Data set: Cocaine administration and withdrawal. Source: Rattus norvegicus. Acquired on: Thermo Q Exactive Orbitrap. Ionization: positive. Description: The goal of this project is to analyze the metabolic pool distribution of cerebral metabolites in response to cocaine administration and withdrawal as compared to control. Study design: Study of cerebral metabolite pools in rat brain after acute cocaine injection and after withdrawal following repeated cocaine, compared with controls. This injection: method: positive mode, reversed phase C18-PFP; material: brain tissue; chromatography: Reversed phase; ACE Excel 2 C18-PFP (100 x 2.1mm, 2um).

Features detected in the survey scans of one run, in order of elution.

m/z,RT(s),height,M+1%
402.2,170,3.5e4,-
569.3,170,3.3e4,-
512.0,170,3.3e4,-
393.9,170,1.1e5,-
665.1,170,1.0e5,-
872.8,170,6.5e4,-
95.5,170,6.3e4,-
257.2,170,5.7e4,-
697.2,170,5.2e4,-
560.6,170,3.5e4,-
849.2,170,3.2e4,-
550.3,170,1.4e5,24
727.3,170,1.3e5,-
545.6,170,9.6e4,-
574.8,170,9.0e4,-
873.2,170,7.9e4,-
665.8,170,7.8e4,-
873.8,170,7.7e4,-
701.7,170,6.6e4,-
982.8,170,6.4e4,-
816.3,170,6.2e4,-
673.7,170,5.5e4,-
430.3,170,5.0e4,-
830.6,170,4.5e4,-
723.0,170,4.1e4,-
731.1,170,4.0e4,-
568.1,170,3.7e4,-
743.5,170,3.3e4,-
228.3,170,3.2e4,-
454.3,171,1.2e5,28
733.1,171,8.6e4,45
574.5,171,8.0e4,-
440.5,171,7.9e4,-
340.3,171,7.3e4,30
610.1,171,6.8e4,-
495.3,171,6.8e4,39
499.5,171,5.3e4,-
538.7,171,5.2e4,56
555.7,171,4.6e4,-
980.5,171,4.4e4,-
898.1,171,4.2e4,-
777.6,171,3.9e4,48
583.2,171,3.4e4,-
492.7,171,1.1e5,-
673.0,171,1.1e5,-
524.1,171,1.1e5,-
636.0,171,8.5e4,-
546.6,171,6.4e4,-
710.8,171,3.9e4,-
581.8,171,3.6e4,-
761.0,171,3.4e4,-
426.3,172,6.6e4,-
694.2,172,5.5e4,-
408.3,172,4.8e4,-
769.9,172,3.3e4,-
660.9,172,8.8e4,-
271.1,172,6.1e4,-
949.8,172,4.6e4,-
588.7,172,4.4e4,-
880.6,172,3.5e4,-
462.0,172,3.2e4,-
884.9,172,3.2e4,-
651.7,172,9.2e4,-
399.2,172,8.8e4,-
717.5,172,8.5e4,-
702.2,172,5.7e4,-
775.0,172,5.2e4,37
276.2,172,5.2e4,-
476.0,172,4.9e4,-
484.9,172,4.8e4,-
594.3,172,4.7e4,-
645.5,172,4.4e4,-
396.4,172,4.3e4,-
267.2,172,4.3e4,-
772.5,172,3.9e4,-
917.0,172,3.9e4,-
871.7,172,3.1e4,-
890.7,173,1.2e5,-
508.2,173,1.2e5,-
709.7,173,9.6e4,-
847.1,173,5.8e4,-
474.9,173,5.3e4,-
636.6,173,5.3e4,-
461.4,173,4.8e4,-
914.4,173,3.8e4,-
573.3,173,3.2e4,-
445.2,173,1.3e5,28
605.7,173,1.2e5,25
596.6,173,5.7e4,34
861.0,173,5.1e4,-
997.3,173,3.3e4,-
595.0,174,1.0e5,38
890.2,174,8.5e4,-
860.6,174,7.3e4,66
845.8,174,6.7e4,-
908.1,174,4.3e4,-
981.2,174,3.9e4,-
868.3,174,3.8e4,-
235.3,174,3.5e4,-
456.8,174,1.2e5,-
236.1,174,9.7e4,-
728.9,174,7.9e4,-
634.0,174,7.2e4,-
314.3,174,6.1e4,-
692.9,174,6.1e4,-
615.5,174,6.0e4,-
708.2,174,5.5e4,-
684.7,174,5.3e4,-
560.2,174,4.7e4,-
941.3,174,4.7e4,-
803.9,174,4.5e4,75
522.6,174,3.9e4,-
652.5,174,3.8e4,-
797.6,174,3.6e4,-
620.1,174,3.3e4,-
278.2,174,3.2e4,-
797.0,174,3.2e4,-
602.0,174,6.6e4,-
791.1,174,6.3e4,-
860.1,174,4.7e4,-
630.2,174,4.4e4,-
813.6,174,4.4e4,59
629.1,174,4.1e4,-
834.4,174,3.6e4,-
796.7,174,3.4e4,-
591.8,175,7.3e4,-
680.2,175,7.1e4,-
728.5,175,5.6e4,-
627.7,175,5.3e4,-
857.6,175,4.5e4,-
854.0,175,4.5e4,-
683.2,175,4.0e4,-
827.6,175,3.9e4,-
859.0,175,3.7e4,-
721.3,175,3.7e4,-
815.3,175,3.3e4,-
233.5,175,3.2e4,-
558.1,175,3.1e4,-
851.6,175,1.1e5,-
695.1,175,6.7e4,-
769.1,175,6.6e4,-
700.0,175,6.2e4,-
535.0,175,6.0e4,-
643.3,175,5.1e4,-
678.7,175,4.5e4,-
571.6,175,4.3e4,-
841.6,175,4.1e4,-
810.0,175,3.7e4,-
418.4,175,3.6e4,-
681.5,175,3.5e4,-
766.1,175,3.3e4,-
768.5,176,1.4e5,-
821.7,176,1.2e5,73
669.1,176,9.1e4,-
834.9,176,7.7e4,-
823.6,176,7.5e4,-
807.0,176,7.2e4,-
660.1,176,5.8e4,-
833.4,176,5.5e4,-
983.8,176,5.4e4,-
695.6,176,5.0e4,-
888.4,176,4.5e4,-
608.8,176,4.5e4,-
743.1,176,4.0e4,-
992.8,176,4.0e4,-
590.5,176,3.6e4,-
916.2,176,3.6e4,-
853.0,176,3.6e4,-
763.0,176,3.6e4,-
905.4,176,3.6e4,-
979.3,176,3.4e4,-
617.1,176,1.4e5,43
468.2,176,1.0e5,-
831.7,176,8.9e4,43
615.1,176,8.6e4,-
682.4,176,8.2e4,-
557.7,176,6.6e4,-
935.8,176,6.0e4,90
662.6,176,5.7e4,-
547.7,176,5.3e4,-
689.3,176,4.5e4,-
892.7,176,4.5e4,-
764.3,176,4.4e4,61
494.5,176,4.1e4,-
849.6,176,3.5e4,-
540.7,176,1.3e5,35
453.9,176,8.3e4,-
663.4,176,7.1e4,-
866.1,176,6.3e4,-
645.9,176,6.2e4,66
966.3,176,5.3e4,-
373.2,176,4.7e4,-
985.4,176,4.5e4,-
891.4,176,3.5e4,-
584.7,176,3.2e4,-
748.5,177,7.5e4,-
866.7,177,7.0e4,59
727.3,177,6.0e4,-
566.6,177,5.5e4,-
934.9,177,4.8e4,-
